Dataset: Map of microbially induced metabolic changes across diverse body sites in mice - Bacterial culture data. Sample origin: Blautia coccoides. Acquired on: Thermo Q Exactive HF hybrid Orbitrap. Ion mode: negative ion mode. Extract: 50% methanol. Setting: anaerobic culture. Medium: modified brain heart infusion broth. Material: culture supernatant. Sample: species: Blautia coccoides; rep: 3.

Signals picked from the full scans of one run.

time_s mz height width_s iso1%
416 418.009 1.6e4 6 -
416 274.021 1.3e4 5 -
416 419.137 1.0e4 7 -
417 196.946 8.9e4 22 -
417 361.105 4.3e4 6 16
417 199.077 3.7e4 10 -
417 526.853 3.5e4 8 -
417 664.255 3.2e4 6 -
417 605.997 2.0e4 5 -
417 254.161 1.6e4 5 -
417 429.092 1.1e4 5 -
417 553.983 1.1e4 5 -
417 732.242 1.0e4 5 -
418 334.048 6.4e4 7 13
418 402.035 5.1e4 6 -
418 344.003 3.7e4 8 -
418 159.869 3.5e4 2 -
418 411.991 2.8e4 7 -
418 280.907 2.5e4 22 -
418 527.213 2.2e4 9 -
418 538.010 1.9e4 5 -
418 672.856 1.5e4 11 -
418 485.996 1.4e4 5 -
418 547.965 1.3e4 5 -
418 621.971 1.2e4 5 -
418 673.984 1.2e4 4 -
418 368.032 1.0e4 8 -
418 550.039 1.0e4 25 -
418 536.882 8.1e4 11 9
418 588.895 5.5e4 11 13
418 348.894 4.7e4 16 -
418 604.869 4.0e4 11 -
418 416.881 3.9e4 11 -
418 344.217 3.4e4 15 -
418 470.022 3.0e4 6 -
418 552.856 2.5e4 11 -
418 656.882 1.8e4 7 -
418 292.985 1.6e4 17 -
418 303.971 1.5e4 9 -
418 620.843 1.3e4 5 -
418 602.052 1.2e4 15 -
418 478.850 1.0e4 18 -
419 484.868 3.8e4 11 -
419 346.062 3.2e4 7 -
419 334.176 3.2e4 6 16
419 259.981 3.2e4 5 -
419 327.968 3.1e4 5 -
419 488.059 3.0e4 17 -
419 395.955 2.2e4 5 -
419 534.065 2.2e4 24 -
419 129.975 2.0e4 23 -
419 299.918 1.9e4 32 -
419 181.965 1.5e4 5 -
419 287.970 1.4e4 11 -
419 530.863 1.3e4 18 -
419 556.046 1.2e4 17 -
419 79.957 1.2e4 5 -
419 360.973 1.1e4 12 -
419 367.905 1.1e4 7 -
420 331.106 8.0e4 9 -
420 420.072 3.4e4 29 -
420 410.863 2.8e4 21 -
420 342.876 2.2e4 26 -
420 112.995 2.0e4 5 -
420 112.977 1.8e4 6 -
420 224.998 1.4e4 21 -
420 301.970 1.2e4 8 -
420 256.919 1.1e4 26 -
420 412.205 1.1e4 11 -
420 294.048 1.0e4 6 -
420 112.993 2.1e4 5 -
420 414.049 1.7e4 6 -
421 611.005 2.7e4 5 -
421 465.001 2.0e4 5 -
421 150.055 1.9e4 22 -
421 331.024 1.7e4 5 -
421 151.996 1.7e4 34 -
422 423.017 9.6e4 5 13
422 543.017 6.2e4 5 20
422 491.004 5.8e4 5 -
422 261.040 5.6e4 4 13
422 329.027 5.6e4 5 -
422 429.152 4.2e4 3 29
422 293.051 4.2e4 5 -
422 349.011 3.8e4 5 -
422 558.991 3.4e4 5 15
422 397.014 2.8e4 4 -
422 416.998 2.8e4 5 -
422 497.140 2.4e4 4 49
422 488.187 2.3e4 5 -
422 225.063 2.0e4 5 -
422 565.127 1.8e4 3 -
422 626.979 1.6e4 5 -
422 345.001 1.6e4 4 -
422 309.024 1.3e4 6 -
422 678.992 1.3e4 5 -
422 556.174 1.3e4 5 -
422 532.989 1.3e4 3 -
422 633.114 1.3e4 3 -
422 277.014 1.2e4 4 -
